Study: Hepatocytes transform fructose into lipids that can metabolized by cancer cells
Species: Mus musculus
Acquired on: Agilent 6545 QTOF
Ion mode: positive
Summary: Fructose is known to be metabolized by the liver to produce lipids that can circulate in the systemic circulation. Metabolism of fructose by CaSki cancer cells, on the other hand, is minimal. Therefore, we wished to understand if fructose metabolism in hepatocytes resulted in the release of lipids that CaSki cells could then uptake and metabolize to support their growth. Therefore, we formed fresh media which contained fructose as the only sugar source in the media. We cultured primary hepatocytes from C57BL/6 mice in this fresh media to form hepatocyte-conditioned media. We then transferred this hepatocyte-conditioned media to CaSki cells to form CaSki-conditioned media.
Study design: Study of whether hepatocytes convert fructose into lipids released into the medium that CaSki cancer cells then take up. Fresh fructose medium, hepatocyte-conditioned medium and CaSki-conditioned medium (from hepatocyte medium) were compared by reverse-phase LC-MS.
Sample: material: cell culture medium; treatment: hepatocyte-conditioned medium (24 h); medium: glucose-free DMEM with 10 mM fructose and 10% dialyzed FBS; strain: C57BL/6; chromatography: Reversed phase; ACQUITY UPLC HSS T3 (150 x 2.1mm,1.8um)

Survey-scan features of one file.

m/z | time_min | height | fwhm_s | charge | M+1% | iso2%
904.8 | 23.57 | 4.2e2 | 8 | - | - | -
835.8 | 23.58 | 3.6e2 | 6 | - | - | -
1304.4 | 23.59 | 5.6e2 | 5 | 1 | 99 | -
1303.4 | 23.59 | 3.2e2 | 3 | - | - | -
1278.4 | 23.60 | 4.3e2 | 2 | - | - | -
924.8 | 23.61 | 3.6e2 | 5 | 1 | 68 | -
797.7 | 23.65 | 4.1e2 | 5 | - | - | -
371.2 | 23.65 | 3.8e2 | 10 | - | - | -
440.4 | 23.65 | 3.6e2 | 16 | - | - | -
792.6 | 23.65 | 3.2e2 | 19 | - | - | -
801.7 | 23.66 | 3.4e2 | 3 | - | - | -
866.8 | 23.67 | 3.8e2 | 7 | - | - | -
893.5 | 23.67 | 2.5e2 | 6 | - | - | -
1157.0 | 23.68 | 4.3e2 | 4 | 1 | 112 | -
932.9 | 23.72 | 4.3e2 | 5 | 1 | 81 | -
482.4 | 23.73 | 2.8e2 | 3 | - | - | -
478.4 | 23.74 | 3.6e2 | 11 | - | - | -
958.9 | 23.74 | 3.6e2 | 4 | - | - | -
1379.4 | 23.77 | 5.1e2 | 3 | - | - | -
1378.4 | 23.77 | 3.4e2 | 4 | - | - | -
880.8 | 23.78 | 4.0e2 | 6 | - | - | -
257.1 | 23.79 | 2.5e2 | 3 | - | - | -
744.5 | 23.82 | 3.2e2 | 6 | - | - | -
678.5 | 23.84 | 2.9e2 | 4 | - | - | -
908.6 | 23.84 | 2.8e2 | 9 | - | - | -
841.7 | 23.85 | 3.8e2 | 4 | - | - | -
932.9 | 23.87 | 3.0e2 | 5 | - | - | -
656.4 | 23.90 | 2.8e2 | 5 | - | - | -
1453.4 | 23.92 | 3.9e2 | 3 | - | - | -
788.5 | 23.93 | 3.0e2 | 4 | - | - | -
864.5 | 23.93 | 2.5e2 | 3 | - | - | -
908.6 | 23.98 | 3.2e2 | 4 | - | - | -
894.8 | 23.99 | 5.0e2 | 5 | 1 | 68 | -
688.6 | 23.99 | 5.0e2 | 3 | - | - | -
960.9 | 24.01 | 4.7e2 | 5 | 1 | 93 | -
792.6 | 24.01 | 3.6e2 | 14 | - | - | -
529.4 | 24.01 | 3.6e2 | 29 | - | - | -
805.5 | 24.01 | 2.7e2 | 5 | - | - | -
907.8 | 24.02 | 3.7e2 | 2 | 1 | 75 | -
478.4 | 24.03 | 4.4e2 | 11 | - | - | -
972.9 | 24.05 | 4.8e2 | 4 | - | - | -
776.5 | 24.06 | 2.5e2 | 3 | - | - | -
672.4 | 24.08 | 3.5e2 | 9 | - | - | -
838.8 | 24.08 | 3.1e2 | 5 | - | - | -
370.4 | 24.10 | 3.0e2 | 2 | - | - | -
864.8 | 24.11 | 3.9e2 | 6 | - | - | -
792.6 | 24.12 | 3.9e2 | 6 | - | - | -
371.2 | 24.14 | 3.6e2 | 4 | - | - | -
257.2 | 24.14 | 3.1e2 | 5 | - | - | -
722.5 | 24.15 | 3.1e2 | 3 | - | - | -
980.6 | 24.16 | 2.6e2 | 2 | - | - | -
700.4 | 24.20 | 3.1e2 | 6 | - | - | -
893.5 | 24.20 | 3.2e2 | 7 | - | - | -
656.4 | 24.21 | 3.7e2 | 6 | - | - | -
744.5 | 24.22 | 2.5e2 | 3 | - | - | -
820.5 | 24.25 | 2.9e2 | 4 | - | - | -
711.6 | 24.25 | 2.8e2 | 4 | - | - | -
805.5 | 24.25 | 2.3e2 | 4 | - | - | -
852.8 | 24.26 | 4.6e2 | 3 | - | - | -
722.5 | 24.26 | 2.9e2 | 6 | - | - | -
908.6 | 24.27 | 2.6e2 | 3 | - | - | -
922.9 | 24.28 | 4.4e2 | 4 | 1 | 75 | -
974.9 | 24.29 | 5.8e2 | 5 | - | - | -
717.6 | 24.29 | 4.7e2 | 5 | - | - | -
962.9 | 24.29 | 4.3e2 | 3 | - | - | -
371.3 | 24.30 | 3.5e2 | 3 | - | - | -
678.5 | 24.30 | 2.9e2 | 11 | - | - | -
516.4 | 24.35 | 3.8e2 | 27 | - | - | -
836.6 | 24.36 | 3.0e2 | 9 | - | - | -
849.5 | 24.36 | 2.5e2 | 4 | - | - | -
672.4 | 24.37 | 3.0e2 | 5 | - | - | -
744.5 | 24.38 | 3.0e2 | 9 | - | - | -
788.5 | 24.39 | 2.6e2 | 5 | - | - | -
371.2 | 24.40 | 3.1e2 | 4 | - | - | -
656.4 | 24.40 | 2.8e2 | 2 | - | - | -
526.4 | 24.40 | 3.8e2 | 27 | - | - | -
488.4 | 24.40 | 2.9e2 | 4 | - | - | -
805.5 | 24.42 | 2.6e2 | 6 | - | - | -
502.4 | 24.43 | 4.4e2 | 36 | - | - | -
482.4 | 24.44 | 3.6e2 | 21 | - | - | -
1268.1 | 24.46 | 3.1e2 | 3 | 1 | 121 | -
663.5 | 24.47 | 2.6e2 | 5 | - | - | -
1294.1 | 24.49 | 3.8e2 | 3 | 1 | 105 | -
1320.2 | 24.50 | 2.8e2 | 3 | - | - | -
864.5 | 24.52 | 2.8e2 | 11 | - | - | -
906.8 | 24.54 | 3.1e2 | 2 | - | - | -
634.5 | 24.58 | 3.0e2 | 10 | - | - | -
980.6 | 24.58 | 2.7e2 | 11 | - | - | -
788.5 | 24.62 | 2.9e2 | 9 | - | - | -
473.4 | 24.63 | 3.2e2 | 3 | - | - | -
908.6 | 24.63 | 2.8e2 | 7 | - | - | -
836.6 | 24.64 | 2.8e2 | 4 | - | - | -
656.4 | 24.66 | 2.5e2 | 4 | - | - | -
502.4 | 24.70 | 5.5e2 | 20 | - | - | -
980.6 | 24.70 | 4.2e2 | 12 | - | - | -
744.5 | 24.71 | 2.9e2 | 4 | - | - | -
473.4 | 24.71 | 2.6e2 | 3 | - | - | -
836.6 | 24.72 | 2.8e2 | 2 | - | - | -
239.2 | 24.73 | 5.2e2 | 27 | - | - | -
864.5 | 24.73 | 3.3e2 | 2 | - | - | -
766.5 | 24.74 | 2.7e2 | 2 | - | - | -
908.6 | 24.75 | 3.6e2 | 4 | - | - | -
239.2 | 24.81 | 5.4e2 | 5 | - | - | -
695.6 | 24.81 | 4.3e2 | 2 | - | - | -
674.6 | 24.81 | 2.7e2 | 3 | - | - | -
175.1 | 24.83 | 3.6e2 | 4 | - | - | -
478.4 | 24.85 | 5.5e2 | 86 | - | - | -
864.5 | 24.85 | 3.6e2 | 6 | - | - | -
1272.2 | 24.86 | 4.4e2 | 3 | 1 | 86 | -
656.4 | 24.86 | 2.8e2 | 5 | - | - | -
482.4 | 24.87 | 4.4e2 | 10 | - | - | -
678.5 | 24.88 | 2.7e2 | 5 | - | - | -
722.5 | 24.90 | 3.8e2 | 5 | - | - | -
792.6 | 24.92 | 4.4e2 | 48 | - | - | -
849.5 | 24.93 | 3.0e2 | 4 | - | - | -
212.2 | 24.93 | 2.9e2 | 5 | - | - | -
226.2 | 24.94 | 2.9e2 | 5 | - | - | -
700.4 | 24.96 | 3.2e2 | 20 | - | - | -
678.5 | 24.97 | 4.7e2 | 10 | - | - | -
526.4 | 24.97 | 3.3e2 | 35 | - | - | -
908.6 | 24.98 | 3.7e2 | 5 | - | - | -
864.5 | 24.98 | 3.4e2 | 7 | - | - | -
744.5 | 24.99 | 3.7e2 | 16 | - | - | -
980.6 | 25.01 | 3.4e2 | 4 | - | - | -
482.4 | 25.02 | 4.9e2 | 13 | - | - | -
488.4 | 25.03 | 3.4e2 | 14 | - | - | -
530.4 | 25.05 | 2.7e2 | 3 | - | - | -
590.4 | 25.06 | 2.6e2 | 4 | - | - | -
672.4 | 25.12 | 4.7e2 | 47 | - | - | -
980.6 | 25.12 | 3.0e2 | 2 | - | - | -
438.4 | 25.14 | 3.3e2 | 4 | - | - | -
766.5 | 25.15 | 3.0e2 | 7 | - | - | -
836.6 | 25.16 | 3.2e2 | 29 | - | - | -
722.5 | 25.17 | 3.6e2 | 7 | - | - | -
482.4 | 25.20 | 2.8e2 | 3 | - | - | -
980.6 | 25.21 | 3.6e2 | 8 | - | - | -
257.2 | 25.21 | 3.1e2 | 3 | - | - | -
1122.9 | 25.23 | 4.4e2 | 3 | 1 | 91 | -
473.4 | 25.25 | 5.3e2 | 116 | - | - | -
526.4 | 25.29 | 4.6e2 | 11 | - | - | -
788.5 | 25.29 | 3.3e2 | 11 | - | - | -
488.4 | 25.30 | 4.1e2 | 17 | - | - | -
530.4 | 25.30 | 3.0e2 | 3 | - | - | -
672.4 | 25.32 | 4.1e2 | 13 | - | - | -
700.4 | 25.32 | 3.6e2 | 2 | - | - | -
744.5 | 25.32 | 3.3e2 | 6 | - | - | -
908.6 | 25.34 | 3.7e2 | 18 | - | - | -
438.4 | 25.42 | 2.5e2 | 4 | - | - | -
678.5 | 25.45 | 3.8e2 | 4 | - | - | -
722.5 | 25.46 | 2.6e2 | 5 | - | - | -
936.6 | 25.47 | 4.6e2 | 160 | - | - | -
766.5 | 25.47 | 3.2e2 | 4 | - | - | -
634.5 | 25.48 | 2.8e2 | 5 | - | - | -
864.5 | 25.51 | 3.3e2 | 10 | - | - | -
744.5 | 25.51 | 3.2e2 | 6 | - | - | -
678.5 | 25.51 | 3.0e2 | 3 | - | - | -
908.6 | 25.53 | 2.8e2 | 4 | - | - | -
980.6 | 25.57 | 3.7e2 | 5 | - | - | -
722.5 | 25.62 | 3.0e2 | 2 | - | - | -
908.6 | 25.64 | 3.0e2 | 9 | - | - | -
672.4 | 25.66 | 4.0e2 | 18 | - | - | -
488.4 | 25.66 | 3.9e2 | 17 | - | - | -
678.5 | 25.67 | 3.1e2 | 5 | - | - | -
849.5 | 25.71 | 3.4e2 | 5 | - | - | -
526.4 | 25.71 | 3.3e2 | 4 | - | - | -
744.5 | 25.71 | 3.7e2 | 9 | - | - | -
722.5 | 25.72 | 2.6e2 | 2 | - | - | -
488.4 | 25.76 | 4.1e2 | 26 | - | - | -
788.5 | 25.76 | 3.4e2 | 3 | - | - | -
980.6 | 25.78 | 3.1e2 | 7 | - | - | -
864.5 | 25.80 | 3.9e2 | 18 | - | - | -
478.4 | 25.85 | 4.6e2 | 36 | - | - | -
526.4 | 25.86 | 2.6e2 | 3 | - | - | -
836.6 | 25.88 | 3.1e2 | 3 | - | - | -
700.4 | 25.89 | 2.6e2 | 6 | - | - | -
482.4 | 25.90 | 3.3e2 | 7 | - | - | -
672.4 | 25.92 | 3.8e2 | 15 | - | - | -
788.5 | 25.93 | 3.1e2 | 10 | - | - | -
766.5 | 25.94 | 2.7e2 | 4 | - | - | -
908.6 | 25.96 | 2.9e2 | 13 | - | - | -
952.6 | 26.00 | 2.3e2 | 3 | - | - | -
836.6 | 26.00 | 2.7e2 | 10 | - | - | -
908.6 | 26.06 | 3.9e2 | 5 | - | - | -
744.5 | 26.10 | 3.2e2 | 9 | - | - | -
788.5 | 26.12 | 2.5e2 | 4 | - | - | -
482.4 | 26.13 | 3.8e2 | 10 | - | - | -
849.5 | 26.13 | 3.1e2 | 4 | - | - | -
788.5 | 26.19 | 2.7e2 | 2 | - | - | -
722.5 | 26.20 | 3.3e2 | 4 | - | - | -
226.2 | 26.24 | 2.7e2 | 4 | - | - | -
908.6 | 26.31 | 2.9e2 | 7 | - | - | -
936.6 | 26.32 | 4.1e2 | 29 | - | - | -
284.3 | 26.33 | 4.7e2 | 19 | - | - | -
864.5 | 26.34 | 2.9e2 | 10 | - | - | -
788.5 | 26.35 | 3.5e2 | 7 | - | - | -
678.5 | 26.38 | 2.9e2 | 9 | - | - | -
488.4 | 26.39 | 4.4e2 | 31 | - | - | -
722.5 | 26.39 | 2.6e2 | 4 | - | - | -
672.4 | 26.39 | 2.6e2 | 6 | - | - | -
980.6 | 26.45 | 2.8e2 | 4 | - | - | -
